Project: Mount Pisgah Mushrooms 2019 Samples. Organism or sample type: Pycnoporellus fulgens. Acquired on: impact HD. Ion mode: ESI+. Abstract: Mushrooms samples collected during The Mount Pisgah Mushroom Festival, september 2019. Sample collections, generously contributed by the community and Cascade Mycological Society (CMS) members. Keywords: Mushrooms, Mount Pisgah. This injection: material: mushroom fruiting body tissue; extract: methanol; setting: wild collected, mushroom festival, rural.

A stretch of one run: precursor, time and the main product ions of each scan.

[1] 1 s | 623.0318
289.9321   5%
331.9439   8%
351.9521   4%
353.9496   5%
393.9627   18%
413.9711   12%
415.9682   9%
455.9813   15%
457.9791   4%
475.9897   18%
477.9851   31%
478.9850   4%
540.0042   86%
541.0078   8%
558.0143   25%
623.0325   100%

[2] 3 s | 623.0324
289.9312   4%
331.9436   9%
351.9511   7%
393.9646   15%
413.9698   13%
415.9652   10%
455.9818   15%
457.9793   7%
475.9893   19%
477.9854   35%
540.0027   98%
541.0068   10%
558.0154   29%
559.0190   4%
623.0319   100%

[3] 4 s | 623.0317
269.9224   5%
289.9312   5%
331.9449   10%
351.9515   6%
353.9496   4%
373.9543   4%
393.9644   20%
413.9707   16%
415.9659   12%
455.9794   13%
457.9786   5%
475.9886   18%
477.9848   34%
540.0046   98%
541.0056   11%
558.0150   29%
623.0322   100%

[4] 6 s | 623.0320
287.9357   4%
289.9297   5%
291.9276   4%
331.9442   9%
351.9517   6%
353.9478   4%
393.9629   16%
395.9598   4%
413.9706   12%
415.9668   12%
455.9841   16%
457.9825   6%
475.9877   16%
477.9857   28%
540.0042   83%
541.0078   9%
558.0146   26%
623.0319   100%

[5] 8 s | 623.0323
289.9319   6%
331.9455   9%
351.9514   5%
353.9465   4%
393.9626   18%
413.9710   10%
415.9668   10%
455.9843   14%
457.9759   4%
475.9892   18%
477.9845   31%
540.0032   84%
541.0051   10%
558.0149   26%
623.0320   100%

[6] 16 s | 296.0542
86.0302   7%
86.0683   34%
87.0150   13%
103.0592   4%
104.0430   10%
104.0806   100%
105.0841   6%
116.0442   5%
117.9823   8%
118.0578   6%
136.0385   9%
161.9746   22%
166.0291   5%
168.0469   5%
213.0697   5%
236.9777   39%
296.0539   15%

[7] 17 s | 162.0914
84.9996   66%
102.0644   100%
103.0121   71%
103.0680   6%
162.0915   95%

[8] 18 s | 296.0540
86.0316   10%
86.0676   26%
87.0158   16%
90.0264   8%
104.0436   12%
104.0805   100%
116.0446   6%
118.0624   10%
124.0173   8%
136.0383   80%
137.0408   5%
161.9754   7%
219.0430   4%
230.1267   4%
236.9758   16%
296.0553   9%

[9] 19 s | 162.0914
84.9993   45%
98.0319   5%
102.0642   100%
103.0121   83%
103.0667   6%
104.0148   4%
162.0913   97%

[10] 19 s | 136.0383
91.9962   20%
94.0116   6%
109.0247   5%
119.0102   100%
120.0131   7%
136.0383   46%

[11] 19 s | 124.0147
78.0039   67%
79.0098   13%
80.0199   100%
96.0166   30%
106.0038   5%
109.0142   5%
121.9996   8%
124.0141   99%

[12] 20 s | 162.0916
84.0153   8%
84.9994   52%
98.0320   6%
102.0644   98%
103.0122   66%
103.0687   6%
162.0913   100%

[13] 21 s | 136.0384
91.9962   17%
94.0123   7%
119.0100   100%
120.0127   6%
136.0386   48%

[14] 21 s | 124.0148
78.0043   56%
79.0110   10%
80.0204   100%
81.0232   5%
96.0163   31%
106.0023   6%
124.0148   69%

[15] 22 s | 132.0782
69.0401   5%
70.0311   10%
84.0479   5%
86.0678   100%
87.0707   6%
119.0101   20%

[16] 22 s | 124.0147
78.0039   56%
79.0105   11%
80.0199   100%
81.0231   9%
96.0166   23%
121.9983   4%
124.0143   49%

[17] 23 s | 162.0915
60.0492   6%
70.0387   6%
81.0391   12%
84.0163   7%
84.0512   15%
85.0000   58%
85.0370   14%
91.0263   9%
102.0642   100%
103.0119   64%
103.0687   6%
115.0290   6%
117.0334   7%
118.0405   7%
119.0363   7%
127.9926   6%
128.9993   8%
134.0397   8%
160.0407   6%
162.0911   77%

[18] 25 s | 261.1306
69.0394   5%
72.0497   6%
84.0153   15%
84.0510   9%
84.9995   62%
86.0676   100%
102.0285   8%
104.0803   6%
105.0832   6%
124.9765   11%
125.9778   5%
130.0261   21%
131.0327   4%
131.0587   4%
132.0787   10%
136.0383   6%
139.0158   4%
140.9957   8%
143.0949   6%
144.0790   9%
145.0275   6%
148.0380   18%
151.0169   5%
182.0975   6%
185.0582   8%
195.0934   6%
197.0258   6%
200.1092   17%
213.1073   4%
228.1094   4%

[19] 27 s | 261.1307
72.0505   10%
84.0147   14%
84.0517   12%
84.9993   100%
85.0361   5%
86.0028   6%
86.0678   85%
95.0211   8%
98.9575   6%
102.0274   7%
104.0439   6%
104.0808   8%
109.0030   12%
112.9972   10%
123.0193   9%
124.9757   8%
127.0155   6%
128.0821   5%
130.0272   19%
132.0782   10%
136.0382   22%
137.0001   5%
139.0152   7%
140.9950   29%
141.0309   9%
144.0789   21%
145.0260   13%
148.0383   20%
151.0172   8%
167.0133   9%
182.0983   7%
185.0610   8%
197.0253   15%
200.1099   18%
214.0900   6%
228.1056   6%

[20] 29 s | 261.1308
72.0496   24%
81.0391   8%
84.0150   22%
84.0521   10%
84.9990   100%
86.0670   61%
95.0220   17%
97.0367   8%
104.0446   8%
105.0844   14%
109.0017   23%
112.9972   43%
123.0192   23%
124.9755   11%
125.0364   17%
130.0260   26%
131.0310   9%
132.0794   10%
136.0387   75%
136.9992   12%
139.0163   18%
140.9955   43%
141.0323   16%
143.0963   17%
144.0784   16%
148.0389   12%
151.0159   28%
153.0344   9%
167.0134   17%
168.0831   10%
169.0286   16%
185.0587   10%
197.0254   18%
200.1110   13%
214.0893   17%
229.0513   8%

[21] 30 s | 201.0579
65.0077   8%
68.9660   11%
77.0084   21%
79.0246   20%
81.0037   14%
81.0408   8%
82.0121   7%
83.0193   9%
86.0678   6%
86.9774   7%
94.0135   24%
95.0215   42%
96.0280   6%
97.0374   14%
105.0163   20%
107.0235   10%
109.0025   16%
109.0386   62%
110.0100   9%
111.0189   14%
113.0333   8%
121.0029   11%
123.0194   16%
125.0355   26%
137.0365   43%
138.0408   5%
139.0152   8%
141.0325   14%
151.0174   25%
153.0332   100%
157.0287   8%
165.0330   9%
167.0130   16%
169.0291   14%
183.0458   7%
201.0577   45%

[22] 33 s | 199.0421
65.0071   10%
67.0230   18%
77.0085   35%
79.0239   21%
81.0049   18%
81.0395   8%
82.0129   12%
83.0202   14%
85.0359   9%
93.0061   11%
94.0132   31%
95.0216   100%
96.0284   14%
97.0006   12%
97.0371   21%
105.0137   18%
107.0234   8%
109.0024   16%
109.0386   78%
111.0180   20%
113.0337   18%
121.0029   15%
123.0194   15%
124.9972   9%
125.0352   35%
127.0138   7%
135.0203   14%
137.0371   28%
139.0151   10%
141.0323   7%
151.0175   17%
153.0330   69%
157.0280   56%
167.0129   61%
169.0280   8%
199.0412   8%

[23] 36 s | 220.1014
67.0232   8%
69.9977   16%
72.0146   8%
81.0388   5%
83.0196   6%
85.0359   14%
86.0676   45%
90.0263   35%
94.0397   4%
95.0213   30%
96.0535   14%
97.9964   52%
103.0481   5%
108.0417   5%
112.0504   7%
113.0334   12%
116.0082   9%
124.0511   100%
125.0550   5%
130.0414   5%
132.0779   12%
141.0325   4%
142.0627   25%
148.0176   6%
150.0332   7%
166.0670   6%
173.1088   9%
176.0512   6%
184.0769   23%
186.0719   4%
202.0890   29%
203.0620   5%

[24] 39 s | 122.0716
77.0086   65%
78.0120   5%
79.0246   44%
80.0274   5%
95.0219   27%
102.0189   5%
103.0274   79%
104.0322   10%
105.0181   48%
105.0433   100%
106.0472   14%

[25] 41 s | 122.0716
77.0085   51%
78.0120   5%
79.0242   36%
80.0279   4%
95.0215   17%
103.0277   69%
104.0311   8%
105.0182   38%
105.0432   100%
106.0462   11%

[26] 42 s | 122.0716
77.0084   51%
79.0244   34%
95.0216   25%
103.0272   64%
104.0313   8%
105.0178   35%
105.0432   100%
106.0466   12%

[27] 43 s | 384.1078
136.0385   13%
162.0563   22%
188.0376   12%
192.0331   13%
206.0500   10%
234.0469   18%
252.0583   100%
253.0611   12%

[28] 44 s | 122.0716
77.0086   56%
79.0244   42%
95.0215   27%
103.0271   67%
104.0311   6%
105.0186   35%
105.0435   100%
106.0463   14%

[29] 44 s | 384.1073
136.0382   13%
162.0565   21%
188.0383   14%
192.0327   13%
206.0495   11%
234.0464   17%
252.0582   100%
252.1085   5%
253.0604   11%

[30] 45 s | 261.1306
72.0499   4%
84.0155   100%
84.9996   4%
86.0678   66%
102.0276   27%
105.0429   71%
122.0714   13%
129.0425   5%
129.0775   6%
130.0281   5%
132.0777   55%
133.0818   7%
136.0363   5%
137.0324   11%
153.0017   5%
167.0113   4%
183.0132   7%
195.0093   8%
197.1110   43%
198.1111   5%
243.1160   5%

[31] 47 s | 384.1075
127.0084   8%
136.0383   13%
162.0559   21%
163.0596   4%
188.0377   17%
192.0328   15%
206.0492   12%
234.0464   17%
252.0585   100%
252.1090   10%
253.0623   12%
279.1568   6%

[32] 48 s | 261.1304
72.0494   8%
73.0530   5%
79.0257   6%
84.0149   100%
84.0508   9%
86.0680   61%
94.9856   5%
101.0344   4%
102.0278   17%
104.0804   5%
105.0065   5%
105.0433   49%
105.0836   5%
112.0498   6%
112.9979   7%
121.0394   6%
125.0353   12%
126.0031   5%
129.0783   22%
130.0245   6%
130.0629   7%
130.1026   6%
132.0785   23%
136.0406   9%
137.0227   10%
150.0336   9%
153.0011   5%
162.0508   5%
175.1239   10%
180.9935   7%
183.0125   5%
197.1085   23%
201.0272   5%
242.0679   5%
243.1202   5%
259.1835   9%

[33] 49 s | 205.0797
91.0258   8%
115.0285   19%
117.0335   13%
118.0399   100%
119.0433   5%
130.0408   17%
132.0569   29%
142.0421   22%
143.0502   46%
144.0578   40%
146.0374   88%
147.0413   7%
155.0382   5%
159.0703   14%
170.0394   20%
188.0513   14%

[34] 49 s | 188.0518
91.0263   14%
115.0285   43%
116.0315   7%
117.0330   20%
118.0401   100%
119.0434   7%
142.0419   27%
143.0501   71%
144.0570   30%
146.0377   38%
155.0373   5%
170.0396   12%

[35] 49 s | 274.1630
72.0500   100%
86.0682   52%
90.0263   9%
95.0247   8%
98.9504   7%
99.0162   9%
104.0438   34%
105.0433   8%
107.0586   7%
110.0339   8%
113.0331   15%
116.0463   10%
121.0039   80%
122.0072   19%
125.0364   15%
128.0818   9%
129.0784   14%
130.0618   10%
132.0784   10%
135.0605   7%
136.0507   7%
137.0368   13%
143.0952   87%
144.0967   10%
149.0349   21%
153.0033   8%
154.0280   8%
157.1129   12%
162.0333   13%
171.0898   16%
175.0883   12%
180.9932   19%
184.9911   8%
196.0247   10%
199.0449   8%
203.1233   12%

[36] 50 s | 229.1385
69.0389   5%
70.0341   28%
72.0501   18%
84.9994   100%
86.0675   63%
95.0206   6%
116.0448   18%
121.0401   4%
123.0186   9%
138.0670   8%
144.0788   12%
151.0178   5%
169.0280   6%
173.0601   4%
178.9791   6%
196.9916   4%

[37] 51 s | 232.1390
72.0493   8%
84.9996   100%
86.0675   19%
139.0147   4%
144.0785   10%
173.0595   6%
232.1373   6%

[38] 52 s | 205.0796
91.0262   9%
115.0287   20%
117.0328   14%
118.0400   100%
119.0437   7%
130.0411   18%
132.0569   27%
142.0425   22%
143.0500   44%
144.0580   41%
146.0377   89%
147.0410   6%
155.0383   5%
159.0700   17%
170.0394   18%
188.0516   13%

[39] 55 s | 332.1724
72.0498   51%
84.0152   24%
86.0674   100%
102.0284   45%
104.0434   13%
116.0435   13%
127.0619   13%
132.0771   10%
134.0577   8%
137.0354   8%
138.0679   13%
141.0789   8%
142.0636   8%
143.0952   36%
144.0431   58%
146.0382   20%
146.0939   10%
147.0520   9%
148.0386   30%
153.0316   9%
155.0593   11%
156.0793   8%
157.1115   11%
162.0550   42%
169.0766   9%
183.0552   9%
183.0937   34%
184.0423   8%
185.1455   21%
187.0894   28%
188.0513   53%
201.1056   42%
215.0842   11%
215.1217   10%
217.1012   24%
219.0805   18%

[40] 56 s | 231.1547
69.0375   4%
70.0344   21%
72.0502   83%
84.0149   5%
84.9990   15%
86.0317   5%
86.0677   100%
87.0696   8%
91.0255   13%
93.0419   6%
95.0216   12%
96.0286   5%
103.0274   8%
104.0807   11%
105.0434   7%
107.0227   6%
109.0023   4%
109.0397   4%
111.0178   5%
112.9982   5%
116.0454   45%
117.0499   5%
119.0223   5%
121.0400   9%
123.0193   25%
124.9984   5%
127.0082   15%
131.0269   8%
132.0780   14%
137.0356   8%
138.0692   5%
149.0375   4%
151.0159   6%
152.9988   6%
169.0285   12%
180.9934   15%
